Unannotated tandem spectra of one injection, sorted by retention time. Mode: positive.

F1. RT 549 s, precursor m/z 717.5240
# MZ,Relative intensity
115.0747,98
158.1246,100
638.4722,150
640.4440,421
640.9474,316
641.9468,114
714.5336,915
715.0353,999
715.5353,708
717.5146,797

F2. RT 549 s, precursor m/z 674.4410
# MZ,Relative intensity
337.1028,100
628.0000,98
640.4445,883
640.9434,999
641.4433,502
641.9495,118
654.9396,108
655.4410,124
670.9171,95
674.4348,209

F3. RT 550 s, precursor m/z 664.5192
# MZ,Relative intensity
115.1096,110
117.0891,56
145.1197,41
173.1524,187
655.9995,130
656.4977,82
657.0007,55
657.1559,41
658.9759,56
664.5092,999

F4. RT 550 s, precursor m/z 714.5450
# MZ,Relative intensity
157.1205,835
175.1309,376
291.2246,368
640.4408,966
640.9442,999
641.4396,548
706.5164,434
712.0005,876
712.5065,565
713.0112,426

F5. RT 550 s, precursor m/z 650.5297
# MZ,Relative intensity
115.1117,236
117.0893,225
173.1524,433
626.9794,197
640.9850,339
641.4886,370
646.9529,245
647.4578,310
648.4303,999
648.9312,770

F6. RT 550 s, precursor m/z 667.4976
# MZ,Relative intensity
115.1107,93
117.0915,99
173.1511,136
655.9929,106
656.4976,70
657.0008,79
664.5092,999
665.0109,894
665.5099,440
667.4886,559

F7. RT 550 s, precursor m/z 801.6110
# MZ,Relative intensity
115.1101,361
117.0892,224
173.1528,608
231.1931,443
289.2350,181
291.2184,162
327.7618,187
640.4413,187
640.9408,155
801.6021,999

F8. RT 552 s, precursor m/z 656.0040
# MZ,Relative intensity
115.1114,281
117.0890,218
173.1529,695
231.1940,185
269.7162,299
298.7397,183
327.7612,205
652.4856,490
652.9828,205
655.9960,999

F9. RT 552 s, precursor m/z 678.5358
# MZ,Relative intensity
117.0887,209
173.1527,314
337.1074,299
365.1350,999
670.0148,162
670.5109,227
674.9720,607
675.4666,742
675.9796,613
676.9797,144

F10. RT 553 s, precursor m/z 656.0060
# MZ,Relative intensity
115.1101,519
117.0898,246
173.1519,999
231.1936,799
233.1724,434
243.1740,269
269.7168,491
270.2202,213
298.7391,407
327.7604,459

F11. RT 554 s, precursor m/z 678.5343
# MZ,Relative intensity
115.1111,45
173.1521,78
365.1382,36
670.0194,51
674.9779,147
675.4772,207
675.9749,75
676.4758,89
676.9821,32
678.5261,999

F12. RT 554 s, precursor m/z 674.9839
# MZ,Relative intensity
115.1108,486
117.0915,446
173.1533,707
175.1317,375
666.4586,336
670.0092,371
670.9716,959
671.4709,999
671.9771,328
672.4847,296

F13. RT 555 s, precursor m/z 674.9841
# MZ,Relative intensity
115.1103,575
117.0909,495
173.1509,880
174.1549,283
231.1923,328
670.0086,385
670.5116,276
670.9730,796
671.4713,999
671.9737,495

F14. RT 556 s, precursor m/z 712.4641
# MZ,Relative intensity
227.1980,131
228.2020,131
669.4684,999
669.9674,578
670.4720,311
670.9666,131
678.4607,146
709.5193,217
710.0298,118
712.4548,594

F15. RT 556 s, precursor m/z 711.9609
# MZ,Relative intensity
227.1998,93
233.1741,77
257.0514,71
669.4628,999
669.9630,437
670.4700,254
670.9728,97
671.4672,75
677.4537,90
709.5266,75

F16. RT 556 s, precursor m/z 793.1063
# MZ,Relative intensity
173.1511,917
231.1926,385
233.1688,319
289.2311,295
347.2778,184
465.3333,188
669.4644,999
669.9647,471
670.4681,307
711.9492,237

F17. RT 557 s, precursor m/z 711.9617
# MZ,Relative intensity
669.4624,999
669.9669,949
670.4664,628
670.9686,170
677.4540,108
677.9599,113
686.4533,110
686.9473,133
710.0131,143
711.9523,811

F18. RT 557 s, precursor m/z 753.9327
# MZ,Relative intensity
283.2574,40
284.2654,39
669.4652,999
669.9680,979
670.4678,257
670.6707,39
670.8973,39
670.9691,97
671.4844,92
751.0518,40

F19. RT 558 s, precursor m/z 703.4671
# MZ,Relative intensity
669.4644,999
669.9664,495
670.4709,344
670.9683,139
683.9609,79
684.4461,87
699.9517,139
700.5266,164
701.0197,93
703.4609,166

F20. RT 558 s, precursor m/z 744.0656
# MZ,Relative intensity
665.0091,308
666.9914,349
667.4810,308
669.4672,999
669.9696,654
670.4697,635
670.9836,215
740.9291,394
741.9149,230
744.0622,505

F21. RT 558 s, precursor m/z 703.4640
# MZ,Relative intensity
669.0598,92
669.4664,999
669.9691,902
670.4693,511
670.9744,203
671.4326,99
683.9503,113
684.9489,124
701.0153,136
703.4572,292

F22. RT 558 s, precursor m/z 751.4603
# MZ,Relative intensity
666.9911,55
667.4807,72
667.9861,70
669.4645,999
669.9672,635
670.4686,367
670.9680,75
671.4743,55
748.9122,42
749.0159,63

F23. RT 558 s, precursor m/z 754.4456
# MZ,Relative intensity
283.2606,34
669.4657,999
669.6743,43
669.9672,707
670.4667,400
670.9702,86
671.4747,65
677.9636,49
752.0698,72
754.4417,158

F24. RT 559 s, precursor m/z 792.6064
# MZ,Relative intensity
117.0908,262
173.1509,463
175.1304,352
231.1941,303
289.2363,287
669.4663,999
669.9685,602
670.4647,323
711.9561,364
789.3976,229

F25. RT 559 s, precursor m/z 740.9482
# MZ,Relative intensity
157.1197,135
667.9716,106
669.4653,999
669.9672,999
670.4687,498
670.9760,146
738.9376,168
739.0456,130
739.4239,341
740.9438,108

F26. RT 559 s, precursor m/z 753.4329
# MZ,Relative intensity
669.4653,999
669.9653,833
670.0394,33
670.4689,327
670.9701,85
671.4680,51
711.9547,45
750.4088,37
750.5385,31
753.4236,31

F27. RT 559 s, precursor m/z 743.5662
# MZ,Relative intensity
115.0734,128
664.5109,187
665.0056,187
669.4654,999
669.9678,670
670.4680,471
677.9417,133
739.9243,176
740.4171,135
741.4294,140

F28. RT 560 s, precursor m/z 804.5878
# MZ,Relative intensity
115.1096,603
117.0899,423
173.1532,999
231.1942,765
233.1743,448
801.0992,557
801.6011,888
802.1008,901
802.6053,448
804.5859,289

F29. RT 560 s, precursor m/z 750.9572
# MZ,Relative intensity
666.9813,148
667.4890,172
667.9888,59
669.4643,999
669.9671,712
670.4660,364
670.9695,109
671.4641,60
748.5078,81
749.0095,144

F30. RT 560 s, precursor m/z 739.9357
# MZ,Relative intensity
157.1170,78
482.7108,78
664.5121,86
669.4617,861
669.9656,999
670.4658,260
670.9659,83
735.5368,86
738.0239,78
739.9301,140

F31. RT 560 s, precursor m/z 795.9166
# MZ,Relative intensity
115.1114,307
117.0905,611
173.1520,389
231.1950,333
347.2786,282
669.4652,999
669.9638,802
670.4724,393
711.9609,448
712.4678,320

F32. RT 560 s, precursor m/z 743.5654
# MZ,Relative intensity
664.5173,292
667.0005,257
669.4656,855
669.9645,999
670.4606,323
735.0427,318
739.9243,262
740.9356,393
741.4250,288
741.5355,305

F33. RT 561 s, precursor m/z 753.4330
# MZ,Relative intensity
283.2627,38
667.4932,57
669.3521,37
669.4655,999
669.9655,903
670.4655,640
670.9704,153
671.4795,98
711.9460,38
750.9208,40

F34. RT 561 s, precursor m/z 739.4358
# MZ,Relative intensity
157.1186,96
440.8279,83
669.4635,999
669.9666,618
670.4668,310
670.9706,88
735.5038,101
735.5485,106
736.0455,86
737.4968,103

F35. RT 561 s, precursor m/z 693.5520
# MZ,Relative intensity
115.1109,795
173.1507,999
175.1335,870
233.1711,685
289.2419,481
298.7364,481
611.9291,481
656.5001,537
685.5065,592
686.5134,703

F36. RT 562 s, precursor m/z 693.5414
# MZ,Relative intensity
115.1104,689
173.1526,999
231.1919,757
269.7115,475
656.5007,524
685.0150,485
685.5096,786
688.4979,533
690.4946,495
691.5106,582

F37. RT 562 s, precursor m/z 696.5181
# MZ,Relative intensity
115.1089,142
175.1334,109
669.4597,132
669.9606,106
685.0121,170
685.5112,106
693.5312,801
694.0336,999
694.5320,412
696.5092,529

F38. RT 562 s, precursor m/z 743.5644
# MZ,Relative intensity
115.0708,153
665.0028,183
669.4652,529
669.9639,516
670.4727,246
740.9254,346
741.0255,256
741.5248,160
742.0464,276
743.5569,999

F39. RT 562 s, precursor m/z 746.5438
# MZ,Relative intensity
157.1208,203
666.9807,344
667.4888,363
669.4636,864
669.9666,695
670.4627,391
743.5557,999
744.0554,642
744.5559,651
746.5379,764

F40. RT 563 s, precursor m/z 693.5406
# MZ,Relative intensity
115.1114,51
117.0905,44
173.1528,75
175.1325,30
231.1964,44
269.7197,33
685.0182,50
685.5221,54
687.4990,24
693.5324,999

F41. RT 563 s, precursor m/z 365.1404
# MZ,Relative intensity
196.1230,791
232.0614,791
243.1016,707
282.2708,832
357.1688,791
363.1605,999

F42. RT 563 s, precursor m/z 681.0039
# MZ,Relative intensity
115.1104,44
173.1524,85
670.0107,57
670.5105,45
677.4540,123
677.9542,119
678.4526,76
678.5265,999
679.0281,748
681.0032,506

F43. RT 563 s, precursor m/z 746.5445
# MZ,Relative intensity
157.1227,295
666.9859,339
667.4874,241
668.4988,219
669.4713,999
669.9644,500
670.4673,292
743.5557,864
744.0587,850
744.5583,591

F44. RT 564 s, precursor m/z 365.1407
# MZ,Relative intensity
129.9901,558
238.9568,646
243.1010,999

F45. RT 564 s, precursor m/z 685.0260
# MZ,Relative intensity
173.1523,696
231.1939,239
270.2227,245
298.7397,275
327.7610,286
681.0051,231
681.5055,633
682.0020,506
682.5073,407
685.0182,999

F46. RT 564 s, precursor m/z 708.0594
# MZ,Relative intensity
255.2302,161
365.1335,999
366.1407,248
547.8619,260
669.4609,216
703.9921,275
704.4941,205
704.9963,535
705.5052,173
706.4745,622

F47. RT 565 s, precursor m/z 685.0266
# MZ,Relative intensity
115.1097,316
173.1520,999
231.1939,643
233.1745,447
269.7193,764
298.7389,449
327.7601,327
347.2779,286
681.5053,439
682.0099,364

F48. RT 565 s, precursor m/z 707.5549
# MZ,Relative intensity
115.1111,78
365.1353,292
366.1374,63
669.4694,68
669.9626,76
704.0000,311
704.4967,165
704.9910,126
705.4934,100
707.5464,999

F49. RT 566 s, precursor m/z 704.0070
# MZ,Relative intensity
117.0922,226
173.1511,503
231.1975,251
365.1365,465
669.4612,207
695.4881,236
699.5283,245
699.9915,999
700.4988,528
701.5218,289

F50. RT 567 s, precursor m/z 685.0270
# MZ,Relative intensity
115.1109,177
117.0906,92
173.1527,427
174.1554,80
231.1941,206
233.1736,134
269.7179,254
298.7383,149
327.7603,136
685.0179,999

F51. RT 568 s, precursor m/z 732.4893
# MZ,Relative intensity
330.2339,118
698.4860,999
698.8979,81
698.9877,656
699.4885,282
699.9918,133
729.5269,272
729.5353,120
730.0436,292
730.5502,118

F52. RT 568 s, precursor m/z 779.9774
# MZ,Relative intensity
115.1082,39
173.1506,48
696.0077,154
696.5140,110
697.0100,99
698.4853,999
698.9871,782
699.1450,41
699.4868,345
699.9950,101

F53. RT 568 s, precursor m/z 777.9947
# MZ,Relative intensity
117.0898,75
693.5353,84
694.0281,105
696.0061,279
696.5045,330
697.0119,101
698.4864,999
698.9905,645
699.4893,463
699.9875,131

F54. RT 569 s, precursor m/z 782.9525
# MZ,Relative intensity
173.1562,71
697.9967,56
698.4855,999
698.9880,919
699.4922,404
699.9883,253
700.4921,52
707.4766,63
780.5822,51
782.9447,52

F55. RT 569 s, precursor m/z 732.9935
# MZ,Relative intensity
671.1539,57
686.0124,57
698.4855,999
698.9879,935
699.4848,386
699.9882,148
700.5060,101
706.4977,66
730.0477,60
731.0449,70

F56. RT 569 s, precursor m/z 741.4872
# MZ,Relative intensity
233.9125,77
681.4687,93
698.4855,999
698.9899,872
699.4869,299
699.9857,299
706.9768,145
707.4744,131
716.4603,77
739.5458,138

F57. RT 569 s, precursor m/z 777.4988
# MZ,Relative intensity
696.0043,291
696.5096,159
697.0112,59
698.4857,999
698.9862,645
699.4908,263
699.9899,68
774.9703,44
775.0477,111
775.5478,57

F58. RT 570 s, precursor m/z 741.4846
# MZ,Relative intensity
685.0172,84
698.4857,999
698.9862,837
699.4860,473
699.9878,246
706.4673,90
706.9672,86
716.9715,86
739.0433,78
741.4760,311

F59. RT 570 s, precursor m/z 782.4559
# MZ,Relative intensity
697.5210,32
698.1318,31
698.4858,946
698.9861,999
699.4861,450
699.9912,120
700.4898,34
709.9848,31
779.0371,36
779.9360,41

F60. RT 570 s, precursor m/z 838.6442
# MZ,Relative intensity
115.1113,180
117.0909,297
173.1480,280
175.1307,128
269.7200,162
697.4717,145
698.4867,501
698.9921,494
699.4809,325
838.6335,999

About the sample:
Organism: Homo sapiens
MS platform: maXis
Preparation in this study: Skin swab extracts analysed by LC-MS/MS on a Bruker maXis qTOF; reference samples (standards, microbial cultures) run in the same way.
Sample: material: skin swab
Data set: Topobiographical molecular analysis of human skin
